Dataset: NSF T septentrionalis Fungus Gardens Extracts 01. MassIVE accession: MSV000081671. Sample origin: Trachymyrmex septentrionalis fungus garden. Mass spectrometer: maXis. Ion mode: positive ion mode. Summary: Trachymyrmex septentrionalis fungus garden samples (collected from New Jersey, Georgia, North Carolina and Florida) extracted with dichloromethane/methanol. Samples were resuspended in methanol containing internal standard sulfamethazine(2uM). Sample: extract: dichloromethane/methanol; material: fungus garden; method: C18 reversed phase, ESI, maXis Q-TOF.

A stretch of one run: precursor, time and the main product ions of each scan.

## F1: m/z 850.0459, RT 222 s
834.156:7.0 | 809.056:8.1 | 809.004:28.5 | 808.953:8.0 | 807.993:100.0 | 803.270:8.1 | 775.103:7.0 | 671.087:9.5 | 669.150:8.2 | 657.025:11.8 | 654.065:7.7 | 607.060:8.3 | 561.301:8.1 | 545.316:7.6 | 539.049:8.1 | 537.018:8.1 | 533.241:8.0 | 518.276:8.1 | 507.005:11.5 | 483.100:14.6 | 472.090:7.7 | 465.199:7.3 | 429.110:10.7 | 428.760:8.2 | 421.103:8.0 | 384.188:8.3 | 378.172:7.7 | 376.161:10.3 | 343.068:10.2 | 341.087:8.2 | 338.164:7.0 | 333.177:6.9 | 325.116:7.1 | 317.053:8.2 | 289.175:10.3 | 267.062:12.6

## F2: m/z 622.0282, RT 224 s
622.027:100.0 | 620.316:10.2 | 619.312:6.4 | 602.236:7.8 | 570.229:8.3 | 558.179:7.7 | 545.996:6.1 | 540.012:12.3 | 481.159:10.8 | 477.988:10.2 | 477.148:6.2 | 454.518:7.0 | 437.864:6.0 | 435.129:6.5 | 433.145:6.1 | 428.804:7.2 | 416.852:6.0 | 394.153:5.8 | 393.137:7.1 | 391.145:7.2 | 388.093:5.8 | 377.100:6.1 | 363.159:8.0 | 363.112:7.9 | 359.152:6.6 | 351.170:7.5 | 351.093:5.8 | 341.087:7.7 | 337.105:8.7 | 320.165:5.9 | 318.135:6.4 | 309.060:7.0 | 299.057:6.3 | 295.181:6.5 | 284.296:6.8 | 234.041:8.6

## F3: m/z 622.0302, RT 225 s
622.024:100.0 | 608.274:11.1 | 602.963:11.4 | 567.174:11.7 | 561.232:10.5 | 540.001:17.7 | 514.197:15.5 | 503.188:11.5 | 493.693:13.5 | 484.144:15.2 | 479.226:11.4 | 475.277:10.3 | 472.175:18.2 | 461.561:13.4 | 459.012:15.1 | 449.077:11.2 | 428.079:12.6 | 425.142:17.1 | 415.978:16.0 | 397.195:16.0 | 396.239:11.2 | 393.975:24.9 | 392.277:11.4 | 375.094:10.6 | 357.240:17.5 | 349.072:11.1 | 332.935:14.3 | 326.197:18.6 | 321.047:10.6 | 319.154:14.8 | 305.075:14.9 | 297.193:11.4 | 296.188:13.5 | 295.196:10.9 | 291.139:10.3 | 267.064:10.5

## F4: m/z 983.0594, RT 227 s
981.375:9.1 | 964.350:7.6 | 934.163:7.4 | 923.017:17.7 | 922.007:100.0 | 891.320:8.6 | 875.274:7.6 | 860.132:7.3 | 853.041:9.2 | 834.720:7.8 | 819.267:8.3 | 808.140:7.7 | 792.157:9.0 | 750.958:8.1 | 722.181:7.3 | 708.078:8.6 | 657.272:9.8 | 656.213:11.6 | 615.448:7.6 | 609.237:7.7 | 597.768:7.0 | 582.320:8.5 | 582.246:7.9 | 570.201:10.6 | 565.588:8.6 | 545.257:7.9 | 498.109:7.7 | 487.187:7.4 | 485.175:7.3 | 482.831:14.0 | 460.397:9.0 | 411.220:8.5 | 383.984:9.8 | 381.146:9.0 | 359.155:7.7 | 344.112:7.1

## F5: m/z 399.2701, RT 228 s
399.271:65.1 | 397.251:77.1 | 396.271:13.1 | 385.109:14.1 | 384.224:12.5 | 382.252:19.4 | 380.178:18.2 | 365.298:11.1 | 362.980:10.7 | 360.184:13.7 | 339.251:13.3 | 338.273:26.9 | 337.274:100.0 | 324.173:21.2 | 319.259:28.5 | 305.103:11.9 | 302.038:10.1 | 300.030:16.4 | 299.830:9.7 | 289.031:12.7 | 285.095:20.0 | 283.122:22.8 | 282.193:11.9 | 282.046:17.6 | 273.144:10.3 | 265.035:14.1 | 260.799:8.5 | 258.026:11.5 | 257.995:13.1 | 257.117:13.1 | 237.179:21.6 | 235.070:19.8 | 227.112:16.2 | 219.111:19.8 | 216.868:13.1 | 195.026:10.9

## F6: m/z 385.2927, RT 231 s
385.290:100.0 | 382.232:6.7 | 344.183:8.3 | 339.220:6.6 | 331.191:7.4 | 330.994:8.9 | 329.183:8.3 | 328.080:4.8 | 321.046:11.7 | 313.199:6.6 | 311.219:7.1 | 305.172:6.6 | 297.031:6.2 | 293.011:12.2 | 291.142:4.8 | 288.207:11.6 | 286.912:9.9 | 284.100:6.6 | 274.115:8.6 | 271.177:6.0 | 257.046:9.2 | 247.246:7.8 | 244.037:5.8 | 243.174:7.9 | 241.163:5.0 | 237.111:7.5 | 227.144:9.9 | 224.177:8.0 | 222.105:7.5 | 217.168:7.8 | 212.081:10.0 | 200.108:9.7 | 199.141:6.6 | 197.093:11.3 | 195.114:13.2 | 184.063:5.6

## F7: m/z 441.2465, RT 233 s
441.242:100.0 | 439.227:16.0 | 425.202:10.5 | 423.248:12.3 | 406.128:12.7 | 400.144:11.6 | 400.077:13.9 | 391.115:10.3 | 379.081:10.3 | 364.901:13.0 | 363.274:14.0 | 351.241:10.5 | 347.186:10.4 | 339.178:10.1 | 337.139:12.4 | 321.203:12.9 | 315.116:10.4 | 314.894:11.1 | 302.163:12.4 | 300.945:10.7 | 299.015:11.8 | 287.121:15.5 | 283.152:10.3 | 279.061:11.3 | 277.145:14.3 | 276.153:13.1 | 269.121:13.0 | 264.115:14.9 | 247.029:12.0 | 246.159:11.3 | 237.114:10.3 | 226.048:10.8 | 203.053:25.3 | 202.108:11.4 | 189.053:15.5 | 184.137:14.7

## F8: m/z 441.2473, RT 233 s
441.245:100.0 | 439.227:17.4 | 403.195:16.9 | 399.145:15.3 | 389.015:12.7 | 388.262:13.5 | 381.237:14.8 | 368.814:11.8 | 360.218:17.4 | 345.170:13.2 | 326.144:12.1 | 325.179:16.7 | 319.083:13.4 | 318.056:13.9 | 307.101:11.2 | 306.135:14.6 | 296.143:16.5 | 294.920:16.3 | 289.143:15.1 | 276.169:14.6 | 272.184:14.8 | 261.178:12.7 | 259.173:13.2 | 257.150:13.7 | 251.191:15.6 | 249.124:13.7 | 249.042:12.1 | 245.071:29.0 | 242.084:17.6 | 235.094:13.7 | 234.089:18.3 | 215.186:12.7 | 203.053:19.0 | 202.117:13.7 | 192.083:17.6 | 190.048:12.8

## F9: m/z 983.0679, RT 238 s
951.411:22.2 | 947.295:15.2 | 924.034:13.8 | 923.003:28.0 | 922.010:100.0 | 885.355:17.1 | 797.329:18.3 | 757.655:23.7 | 740.775:19.5 | 728.225:15.0 | 682.221:16.3 | 638.671:15.4 | 626.049:15.4 | 623.314:15.0 | 598.172:18.9 | 565.172:15.2 | 557.342:19.1 | 555.167:19.1 | 542.313:16.5 | 526.073:16.7 | 509.812:13.8 | 506.077:20.2 | 478.166:15.8 | 476.205:14.2 | 471.317:13.2 | 471.268:18.5 | 465.235:15.8 | 462.229:14.0 | 448.117:13.8 | 445.089:18.3 | 430.093:14.2 | 405.080:21.8 | 385.290:18.5 | 367.297:14.2 | 332.117:15.6 | 323.266:14.2

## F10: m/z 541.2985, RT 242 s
541.302:100.0 | 539.312:26.6 | 539.276:16.8 | 539.244:14.3 | 521.326:11.5 | 517.248:11.1 | 509.135:11.1 | 449.223:11.3 | 447.114:11.4 | 440.940:13.2 | 434.198:10.8 | 427.251:12.7 | 407.021:11.4 | 397.135:11.4 | 391.163:10.6 | 389.255:12.5 | 383.182:10.8 | 370.947:11.0 | 357.164:15.2 | 325.060:14.7 | 316.106:10.8 | 312.129:12.9 | 305.024:12.2 | 293.089:14.1 | 289.177:12.5 | 279.181:10.7 | 279.095:12.1 | 275.237:12.2 | 268.209:12.4 | 259.131:15.7 | 225.127:25.0 | 225.070:11.3 | 213.125:12.5 | 212.092:13.8 | 210.087:12.4 | 205.159:10.7

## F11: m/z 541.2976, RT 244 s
530.050:40.9 | 525.270:100.0 | 475.243:42.1 | 470.284:50.9 | 470.187:45.9 | 465.090:41.5 | 459.258:45.9 | 453.293:45.3 | 439.205:50.9 | 438.309:51.6 | 415.115:78.6 | 411.227:42.1 | 410.234:52.2 | 409.229:64.1 | 395.228:54.1 | 389.270:51.6 | 375.065:45.9 | 374.049:61.0 | 352.161:58.5 | 351.262:43.4 | 345.099:42.1 | 344.226:45.3 | 338.095:39.0 | 335.208:44.0 | 334.161:45.3 | 313.185:56.0 | 312.106:61.6 | 301.072:42.1 | 288.160:52.2 | 281.161:57.8 | 279.143:55.4 | 277.158:39.6 | 263.920:45.9 | 229.124:49.0 | 203.113:59.1 | 194.088:47.8

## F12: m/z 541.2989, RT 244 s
541.295:100.0 | 539.290:25.5 | 539.243:11.8 | 535.328:11.6 | 530.290:15.1 | 523.259:8.8 | 475.166:9.3 | 459.248:10.1 | 437.204:18.7 | 423.225:10.9 | 421.317:8.9 | 415.171:10.3 | 392.803:15.7 | 381.101:9.9 | 375.180:13.1 | 370.223:9.3 | 367.151:11.1 | 366.042:13.0 | 357.055:8.8 | 353.182:11.1 | 348.156:8.8 | 339.136:9.3 | 336.081:8.8 | 319.214:11.4 | 315.115:9.7 | 297.134:19.2 | 287.126:8.9 | 285.224:9.2 | 285.116:12.7 | 283.106:25.4 | 281.202:12.0 | 269.123:11.6 | 266.083:10.8 | 223.045:11.9 | 189.050:13.1 | 182.108:9.1

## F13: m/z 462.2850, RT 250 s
462.280:100.0 | 445.219:6.6 | 443.220:5.3 | 435.197:6.3 | 432.032:5.1 | 427.066:6.9 | 411.938:5.1 | 396.002:11.1 | 391.136:7.1 | 390.293:6.1 | 386.200:8.9 | 382.231:6.1 | 375.145:9.1 | 362.118:5.9 | 351.185:5.8 | 342.084:9.9 | 325.052:7.5 | 323.162:7.9 | 320.195:6.4 | 315.042:7.5 | 310.068:5.4 | 295.188:8.6 | 293.066:10.2 | 291.210:5.7 | 289.217:7.3 | 280.810:6.4 | 273.136:8.6 | 269.123:5.7 | 255.101:9.6 | 237.123:9.1 | 226.982:8.1 | 213.165:6.5 | 202.053:5.9 | 199.155:6.1 | 199.095:10.2 | 171.046:6.3

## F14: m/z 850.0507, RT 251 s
847.396:9.4 | 835.295:10.6 | 807.999:100.0 | 803.325:10.0 | 737.227:11.2 | 700.396:12.0 | 699.604:15.0 | 673.227:10.3 | 654.246:13.6 | 652.269:9.9 | 651.302:10.0 | 638.458:17.9 | 626.101:11.5 | 621.176:15.2 | 607.030:13.3 | 587.654:18.7 | 584.686:10.6 | 555.283:9.4 | 549.601:12.4 | 539.734:17.9 | 539.138:9.7 | 529.311:9.7 | 520.625:17.3 | 501.209:9.7 | 475.233:10.0 | 467.265:9.6 | 459.183:14.2 | 443.149:15.2 | 423.245:14.2 | 387.214:9.0 | 367.198:12.7 | 356.071:11.2 | 341.060:9.7 | 323.157:14.6 | 265.941:14.8 | 259.144:9.1

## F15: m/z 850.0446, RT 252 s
810.030:11.0 | 809.989:10.4 | 809.015:24.3 | 808.136:12.7 | 807.999:100.0 | 803.761:12.0 | 775.319:11.1 | 692.082:8.9 | 672.519:11.7 | 671.342:12.1 | 669.620:9.3 | 665.193:11.4 | 647.064:12.3 | 640.338:9.9 | 628.095:12.1 | 603.183:14.1 | 593.160:10.4 | 589.121:9.3 | 555.525:11.3 | 543.277:11.9 | 536.376:12.1 | 531.217:9.8 | 515.218:12.7 | 513.210:9.0 | 448.954:9.2 | 442.019:13.3 | 417.172:12.4 | 399.160:10.1 | 392.146:15.3 | 385.308:11.6 | 343.118:9.5 | 339.050:14.5 | 335.189:10.1 | 313.107:9.0 | 253.154:11.3 | 171.067:11.3

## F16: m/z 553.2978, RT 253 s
553.300:100.0 | 551.291:12.7 | 537.264:19.2 | 536.358:10.3 | 492.325:7.9 | 491.178:9.1 | 475.137:7.6 | 466.229:11.5 | 449.088:9.1 | 420.164:12.0 | 419.246:13.2 | 410.044:8.4 | 392.169:9.0 | 386.136:9.5 | 384.279:9.9 | 372.242:7.7 | 362.274:9.5 | 352.095:15.7 | 347.186:7.9 | 343.032:12.7 | 341.213:8.9 | 335.215:8.8 | 297.196:10.4 | 295.104:8.6 | 294.085:8.0 | 291.091:7.5 | 290.073:8.4 | 275.240:8.5 | 274.054:8.4 | 273.061:8.1 | 247.120:9.3 | 242.995:9.1 | 242.118:9.3 | 215.018:11.1 | 204.147:13.6 | 179.136:12.2

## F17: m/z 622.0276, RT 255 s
622.027:100.0 | 619.307:11.4 | 597.210:11.9 | 575.299:7.6 | 570.342:9.8 | 567.233:12.1 | 548.137:7.8 | 540.676:10.9 | 499.388:8.1 | 487.012:8.8 | 486.142:8.8 | 478.991:7.8 | 477.988:12.4 | 463.233:9.9 | 455.251:9.8 | 454.056:13.6 | 441.143:10.4 | 435.301:10.9 | 433.981:8.8 | 433.207:10.0 | 413.321:17.2 | 396.230:8.1 | 395.003:9.9 | 393.975:8.1 | 383.163:7.5 | 376.082:11.0 | 369.839:8.6 | 364.185:8.5 | 360.853:8.6 | 353.183:10.1 | 350.059:11.5 | 331.080:12.9 | 327.129:11.8 | 318.114:9.9 | 281.108:7.9 | 251.130:7.6

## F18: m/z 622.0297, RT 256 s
622.028:100.0 | 620.372:21.3 | 605.216:8.9 | 590.585:12.7 | 589.289:8.6 | 567.276:10.5 | 557.009:11.1 | 513.226:9.0 | 493.229:9.8 | 490.331:8.7 | 459.156:8.5 | 446.135:11.4 | 443.146:7.9 | 418.908:7.8 | 413.088:9.1 | 405.272:9.8 | 400.111:10.2 | 387.178:9.8 | 385.238:8.5 | 382.139:8.1 | 378.143:7.8 | 373.959:11.1 | 371.663:9.3 | 356.240:8.5 | 346.076:9.9 | 345.165:10.1 | 341.112:12.8 | 325.004:9.4 | 315.086:9.7 | 310.173:8.9 | 307.234:8.1 | 306.119:9.8 | 296.084:14.2 | 295.070:10.1 | 273.118:9.0 | 259.202:8.7

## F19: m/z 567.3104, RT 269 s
567.310:100.0 | 565.375:12.9 | 565.010:3.9 | 550.299:4.1 | 545.996:3.8 | 519.291:4.1 | 513.324:3.9 | 512.885:5.5 | 511.267:4.3 | 500.272:4.0 | 473.184:4.2 | 469.160:4.5 | 449.250:4.3 | 439.079:4.0 | 437.236:5.5 | 424.288:4.0 | 424.192:5.8 | 423.259:4.6 | 409.010:4.2 | 400.200:3.8 | 385.171:6.7 | 377.152:3.7 | 353.122:6.6 | 341.151:5.2 | 340.208:4.8 | 337.183:4.6 | 320.053:4.1 | 311.121:4.8 | 310.144:5.3 | 287.180:3.9 | 259.137:5.5 | 253.064:5.9 | 238.063:5.1 | 238.018:4.0 | 221.120:5.4 | 175.966:6.5

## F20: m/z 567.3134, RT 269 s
567.312:100.0 | 565.372:4.9 | 517.138:5.9 | 515.247:5.6 | 504.202:4.9 | 503.299:4.6 | 464.268:8.8 | 430.132:5.1 | 402.194:4.9 | 389.098:5.0 | 383.225:4.6 | 381.132:7.7 | 377.240:4.5 | 374.186:5.0 | 367.083:5.6 | 367.055:5.0 | 365.196:6.7 | 356.195:5.7 | 352.763:4.9 | 352.154:4.6 | 347.107:4.6 | 343.202:4.9 | 335.129:5.5 | 323.235:4.9 | 313.010:4.6 | 305.074:5.7 | 291.171:4.8 | 274.033:6.1 | 269.098:4.6 | 251.161:4.6 | 233.102:4.8 | 218.080:5.2 | 199.076:6.7 | 198.100:4.3 | 188.146:4.5 | 175.073:4.5

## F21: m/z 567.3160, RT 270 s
567.319:100.0 | 565.354:6.5 | 551.279:7.1 | 534.308:7.5 | 519.236:6.5 | 513.001:5.5 | 511.729:6.6 | 508.332:5.7 | 504.191:5.9 | 502.292:6.3 | 488.149:5.5 | 477.035:5.3 | 455.300:6.9 | 453.759:5.3 | 451.258:9.9 | 435.014:6.1 | 433.038:6.5 | 412.703:10.3 | 394.039:5.3 | 387.250:5.6 | 371.197:6.3 | 333.098:5.2 | 317.138:5.3 | 316.917:6.3 | 312.087:7.4 | 309.094:7.5 | 303.152:5.8 | 301.165:7.5 | 299.124:6.2 | 293.188:6.8 | 283.980:7.8 | 281.194:6.1 | 281.098:6.7 | 271.971:5.8 | 219.103:6.2 | 207.066:5.3

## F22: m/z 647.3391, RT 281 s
644.379:14.9 | 609.146:12.4 | 594.291:12.9 | 585.226:15.0 | 578.299:13.3 | 565.231:12.4 | 557.200:11.9 | 534.941:13.5 | 523.693:12.6 | 522.032:14.2 | 511.232:17.7 | 505.204:12.4 | 497.119:12.4 | 488.330:29.4 | 487.382:13.1 | 487.340:100.0 | 478.916:12.6 | 466.132:11.9 | 462.065:12.0 | 454.060:15.0 | 453.151:17.3 | 444.229:15.7 | 434.128:23.5 | 433.310:19.5 | 402.885:12.7 | 379.298:13.1 | 377.096:15.0 | 362.130:13.1 | 293.141:11.9 | 288.119:11.7 | 269.050:11.7 | 261.220:11.7 | 241.128:15.2 | 209.115:13.6 | 204.068:21.8 | 189.164:13.6

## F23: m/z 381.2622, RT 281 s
381.260:100.0 | 379.252:10.1 | 379.203:8.2 | 379.034:8.0 | 376.010:7.6 | 374.958:9.3 | 357.203:8.0 | 350.159:6.6 | 349.191:3.0 | 347.189:10.4 | 345.209:7.7 | 343.017:8.7 | 339.215:6.9 | 336.248:7.6 | 335.273:6.1 | 309.228:7.3 | 309.148:5.8 | 307.209:5.2 | 293.108:5.4 | 289.114:5.6 | 286.944:6.9 | 262.933:5.2 | 255.106:10.9 | 253.927:9.2 | 253.152:6.1 | 248.121:4.7 | 233.012:6.5 | 204.102:3.1 | 197.043:6.1

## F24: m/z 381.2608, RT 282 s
381.260:100.0 | 379.302:13.1 | 379.250:37.4 | 379.198:13.1 | 365.099:16.9 | 352.992:15.2 | 347.165:16.1 | 346.268:12.0 | 345.222:14.5 | 342.239:9.3 | 338.056:15.1 | 331.085:11.1 | 291.014:13.2 | 289.115:12.9 | 281.176:16.3 | 275.158:17.1 | 268.056:11.6 | 263.107:14.5 | 251.127:5.3 | 237.005:10.7 | 236.079:14.3 | 227.139:14.3 | 227.071:14.7 | 211.109:17.2 | 210.118:13.4 | 202.106:12.7 | 197.994:19.8 | 187.151:13.1

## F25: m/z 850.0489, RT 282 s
847.952:7.0 | 809.999:6.5 | 808.999:15.2 | 808.007:100.0 | 801.378:9.7 | 738.065:6.8 | 721.857:8.3 | 721.701:11.1 | 699.196:8.3 | 631.141:6.1 | 629.163:7.3 | 599.646:6.7 | 591.307:6.1 | 577.147:11.0 | 575.191:6.4 | 559.311:6.2 | 532.289:6.7 | 523.294:6.8 | 522.176:7.0 | 514.240:6.5 | 505.290:8.5 | 502.312:6.1 | 490.767:7.7 | 467.123:8.0 | 440.029:6.6 | 405.257:10.1 | 374.180:8.9 | 371.171:7.6 | 359.176:8.0 | 343.152:7.3 | 331.963:6.5 | 291.156:6.2 | 267.004:7.3 | 258.168:6.0 | 251.216:11.6 | 217.128:8.7

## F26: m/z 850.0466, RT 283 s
808.988:17.1 | 807.998:100.0 | 801.285:11.5 | 782.298:9.7 | 777.281:10.1 | 739.116:11.2 | 728.191:10.0 | 720.196:11.1 | 690.154:9.2 | 664.753:9.6 | 650.703:10.8 | 648.034:13.1 | 639.188:9.4 | 631.481:12.8 | 623.342:9.4 | 619.132:10.2 | 608.933:11.6 | 574.842:14.4 | 560.088:13.9 | 555.762:9.6 | 547.284:9.3 | 533.259:10.6 | 528.641:9.3 | 517.348:13.5 | 446.264:10.2 | 445.330:10.4 | 418.813:9.3 | 414.758:9.0 | 348.241:10.1 | 347.167:11.1 | 344.113:13.1 | 304.156:10.9 | 273.182:9.4 | 266.172:13.5 | 173.069:12.0 | 168.082:9.3

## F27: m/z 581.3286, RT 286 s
581.333:100.0 | 579.283:22.0 | 578.302:18.3 | 547.306:11.0 | 543.723:15.3 | 531.221:14.0 | 525.264:11.3 | 516.020:10.8 | 503.268:11.3 | 485.369:10.3 | 483.306:10.1 | 480.177:13.3 | 477.253:10.7 | 453.207:11.3 | 449.250:14.6 | 434.221:17.2 | 426.980:10.8 | 419.824:10.1 | 415.462:9.7 | 403.143:13.1 | 393.118:25.1 | 374.109:12.9 | 356.215:9.7 | 349.160:9.7 | 331.190:10.0 | 325.145:13.1 | 322.084:13.0 | 321.219:10.4 | 312.101:10.3 | 300.057:13.3 | 285.073:12.6 | 267.184:11.0 | 257.105:15.7 | 228.097:12.6 | 226.107:10.0 | 213.090:9.7

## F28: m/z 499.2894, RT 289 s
499.286:100.0 | 497.288:6.9 | 465.295:10.6 | 463.157:7.0 | 447.209:7.1 | 429.179:7.3 | 427.126:6.8 | 411.206:6.2 | 402.194:6.4 | 369.262:11.6 | 367.209:13.0 | 356.185:6.5 | 339.275:6.4 | 321.230:5.7 | 311.165:6.8 | 299.192:7.1 | 299.161:6.8 | 290.226:6.9 | 285.178:7.7 | 273.190:7.4 | 259.141:7.2 | 257.070:8.5 | 253.250:6.8 | 245.152:6.9 | 235.175:9.7 | 235.150:7.6 | 233.126:9.9 | 229.121:5.9 | 210.118:7.3 | 208.098:8.2 | 203.107:6.2 | 201.126:6.8 | 189.170:6.4 | 176.114:6.8 | 175.117:6.6 | 171.119:9.6

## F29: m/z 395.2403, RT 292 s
395.244:100.0 | 379.168:11.2 | 375.134:13.4 | 357.093:13.4 | 339.168:15.9 | 335.252:12.5 | 335.192:6.0 | 335.145:7.2 | 334.048:12.3 | 331.211:9.1 | 322.969:11.2 | 316.992:14.2 | 288.028:14.9 | 285.115:12.3 | 278.157:13.2 | 272.077:14.0 | 271.111:24.8 | 266.164:13.6 | 259.057:14.0 | 254.010:13.8 | 253.021:11.2 | 243.089:10.0 | 241.100:11.7 | 238.145:9.6 | 234.193:11.2 | 230.059:14.2 | 221.031:21.0 | 208.982:18.3 | 173.134:16.1

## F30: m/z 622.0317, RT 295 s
622.024:100.0 | 619.439:11.0 | 619.388:11.4 | 619.317:9.9 | 606.289:13.0 | 602.358:12.2 | 575.287:15.1 | 575.062:12.3 | 563.151:11.9 | 561.280:9.6 | 553.265:10.2 | 545.408:11.1 | 520.662:13.0 | 519.259:12.8 | 517.175:13.3 | 516.324:10.8 | 505.199:9.8 | 499.994:10.8 | 478.547:13.0 | 470.111:18.3 | 463.054:15.6 | 462.919:10.2 | 411.296:19.7 | 410.138:11.3 | 395.114:10.1 | 385.103:11.6 | 381.216:10.5 | 345.184:10.2 | 341.099:12.3 | 329.143:12.8 | 317.171:12.3 | 307.219:11.1 | 284.192:11.9 | 243.172:13.4 | 205.126:16.3 | 171.047:13.1

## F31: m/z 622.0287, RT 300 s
622.026:100.0 | 553.264:7.4 | 549.320:8.5 | 549.170:7.3 | 543.281:8.1 | 543.170:7.1 | 540.005:8.0 | 538.235:6.7 | 514.219:8.2 | 477.264:6.8 | 475.220:6.8 | 463.266:7.3 | 457.294:7.8 | 421.188:10.0 | 413.997:9.4 | 411.301:13.7 | 394.285:8.8 | 391.182:7.4 | 357.307:7.6 | 355.222:7.6 | 355.203:7.9 | 353.187:8.4 | 351.955:7.6 | 341.167:6.7 | 331.949:7.2 | 317.055:6.9 | 314.154:8.5 | 285.113:6.6 | 283.152:8.0 | 283.031:7.9 | 277.146:6.6 | 268.104:7.0 | 261.112:7.1 | 249.180:8.6 | 223.931:10.1 | 218.120:12.3

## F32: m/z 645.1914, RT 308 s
645.188:100.0 | 627.380:3.3 | 625.281:2.6 | 604.605:2.3 | 596.288:2.9 | 595.164:2.5 | 586.174:3.1 | 585.348:2.5 | 575.323:2.6 | 573.072:2.8 | 567.320:2.5 | 567.164:2.3 | 563.159:2.9 | 554.035:3.1 | 549.483:2.3 | 512.138:13.2 | 501.569:2.2 | 484.307:3.1 | 470.824:3.0 | 443.058:2.5 | 431.070:2.4 | 415.667:2.6 | 407.172:2.6 | 405.057:2.9 | 393.274:2.3 | 390.181:2.5 | 390.117:2.4 | 384.255:2.3 | 341.199:2.7 | 301.223:3.1 | 291.263:2.8 | 288.016:2.6 | 267.211:2.2 | 267.153:2.6 | 242.131:2.5 | 178.122:2.5

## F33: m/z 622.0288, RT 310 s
622.025:100.0 | 620.368:12.1 | 620.165:10.7 | 619.251:18.6 | 603.322:10.2 | 589.265:9.9 | 571.259:11.8 | 558.020:12.8 | 555.038:12.6 | 551.303:13.6 | 547.184:10.5 | 540.287:16.8 | 524.993:9.5 | 508.236:12.2 | 497.293:12.9 | 495.336:9.9 | 480.309:11.8 | 472.217:10.2 | 469.234:10.8 | 452.309:14.5 | 409.048:10.5 | 402.231:10.2 | 395.068:9.5 | 389.212:17.2 | 357.217:14.8 | 345.191:10.4 | 321.152:10.4 | 308.144:14.2 | 301.102:14.9 | 295.169:14.3 | 291.941:9.5 | 291.155:9.7 | 283.117:20.0 | 277.200:14.1 | 255.076:18.0 | 201.017:10.7

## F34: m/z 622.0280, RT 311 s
622.028:100.0 | 619.268:13.0 | 606.265:12.6 | 577.051:15.8 | 545.256:14.8 | 540.281:17.0 | 540.002:24.1 | 495.330:12.6 | 489.279:19.9 | 478.886:14.2 | 464.274:16.4 | 463.183:13.4 | 447.055:13.6 | 446.232:13.6 | 422.855:18.1 | 409.048:13.0 | 403.127:19.9 | 397.179:14.6 | 395.173:14.6 | 381.168:12.4 | 379.133:14.0 | 368.373:18.2 | 357.318:12.4 | 351.080:15.8 | 335.120:23.1 | 331.136:14.2 | 312.094:13.8 | 310.173:16.4 | 301.179:27.6 | 262.022:25.4 | 228.975:19.5 | 227.070:14.4 | 209.130:19.7 | 193.157:19.7 | 191.178:15.4 | 184.170:28.4

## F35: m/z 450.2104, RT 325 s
450.206:100.0 | 424.206:17.2 | 409.345:10.2 | 406.317:10.6 | 391.253:13.5 | 391.184:22.4 | 390.186:94.1 | 351.094:19.1 | 348.817:11.6 | 339.227:11.6 | 336.237:12.9 | 336.062:15.5 | 335.213:12.3 | 331.177:17.0 | 330.169:34.8 | 328.203:21.0 | 322.151:10.0 | 311.136:18.4 | 301.208:10.6 | 299.216:16.7 | 298.885:19.3 | 278.862:13.3 | 270.147:49.8 | 267.938:18.9 | 263.019:11.6 | 248.834:11.0 | 241.193:14.0 | 230.907:15.7 | 227.148:11.4 | 217.160:15.3 | 204.080:22.9 | 198.147:19.3 | 194.119:17.6 | 189.160:13.1 | 188.146:31.2 | 171.115:16.5

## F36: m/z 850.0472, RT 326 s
847.439:9.1 | 820.039:9.5 | 817.178:9.8 | 810.014:11.0 | 809.048:13.5 | 808.991:27.6 | 808.000:100.0 | 789.403:10.6 | 756.348:10.6 | 755.078:9.0 | 739.407:11.1 | 739.016:13.0 | 738.980:11.1 | 707.279:10.9 | 688.333:11.5 | 664.178:10.6 | 647.689:14.7 | 635.006:11.1 | 550.509:10.9 | 539.307:11.3 | 527.569:10.2 | 523.476:12.5 | 508.225:14.0 | 493.316:9.5 | 488.915:9.4 | 473.277:8.8 | 453.281:12.0 | 403.007:12.1 | 366.264:9.4 | 337.164:11.7 | 333.192:11.4 | 301.216:9.0 | 293.153:9.2 | 217.079:10.7 | 189.056:9.5 | 177.051:8.3

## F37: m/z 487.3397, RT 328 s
487.345:100.0 | 485.324:29.2 | 470.332:11.7 | 469.336:16.0 | 441.333:25.3 | 430.331:10.3 | 423.319:21.0 | 411.324:12.4 | 407.343:11.7 | 405.279:11.9 | 353.277:10.2 | 345.239:13.4 | 340.196:13.5 | 326.127:10.9 | 307.974:10.4 | 294.235:15.6 | 287.203:13.4 | 284.964:11.2 | 279.134:18.8 | 275.191:10.8 | 269.201:10.4 | 269.156:11.9 | 262.150:15.8 | 251.105:12.2 | 245.151:18.0 | 239.189:14.6 | 235.165:13.2 | 231.136:11.5 | 215.141:15.6 | 209.192:10.1 | 207.170:13.2 | 205.157:23.1 | 201.096:16.2 | 188.077:12.8 | 187.146:30.4 | 177.091:10.4

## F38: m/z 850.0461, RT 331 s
812.485:10.6 | 812.371:10.9 | 807.999:100.0 | 791.486:9.2 | 761.149:10.9 | 755.367:10.8 | 713.876:11.2 | 706.249:10.4 | 675.359:9.6 | 673.374:11.2 | 670.181:8.9 | 633.263:9.8 | 621.354:8.9 | 617.360:10.4 | 609.938:8.9 | 582.325:8.9 | 579.224:9.5 | 578.521:9.4 | 569.200:9.5 | 536.448:9.5 | 535.325:10.1 | 529.085:11.8 | 507.337:10.5 | 501.123:11.7 | 493.275:9.9 | 487.390:10.2 | 478.878:16.7 | 474.081:9.9 | 389.215:12.4 | 337.113:9.2 | 331.148:9.5 | 299.259:26.0 | 258.085:12.2 | 229.041:10.5 | 224.070:12.2 | 189.962:18.7

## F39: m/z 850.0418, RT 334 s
847.367:8.8 | 816.931:9.2 | 809.001:9.5 | 808.003:100.0 | 766.418:9.1 | 765.344:8.4 | 734.139:9.2 | 708.316:11.5 | 684.008:11.4 | 657.047:9.5 | 637.272:8.3 | 626.294:8.8 | 621.045:10.1 | 611.198:9.6 | 602.976:8.7 | 547.293:8.7 | 537.296:11.1 | 536.300:8.7 | 528.146:9.0 | 523.281:10.1 | 521.062:14.8 | 515.691:9.5 | 501.381:12.4 | 497.332:7.9 | 489.286:8.1 | 486.146:9.1 | 448.205:15.0 | 387.662:9.3 | 369.130:11.4 | 356.258:8.6 | 340.208:9.5 | 311.116:8.4 | 299.259:9.8 | 231.137:10.5 | 219.147:8.2 | 187.076:9.6

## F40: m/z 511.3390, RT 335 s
511.333:100.0 | 509.304:30.5 | 476.027:16.7 | 468.920:16.2 | 468.357:13.3 | 467.346:34.8 | 467.303:11.4 | 452.327:11.9 | 451.237:10.2 | 438.090:12.0 | 421.317:12.2 | 395.156:15.3 | 383.172:10.7 | 376.108:11.9 | 361.250:23.8 | 355.031:14.8 | 353.978:15.8 | 346.134:16.3 | 337.172:16.5 | 327.128:19.3 | 317.173:16.2 | 309.225:15.7 | 309.036:12.9 | 292.180:16.5 | 288.964:18.4 | 287.184:11.4 | 275.175:18.1 | 259.211:10.7 | 259.063:18.6 | 244.868:11.2 | 233.136:11.0 | 199.155:23.4 | 194.053:15.7 | 193.051:12.0 | 173.128:12.6 | 165.093:10.3
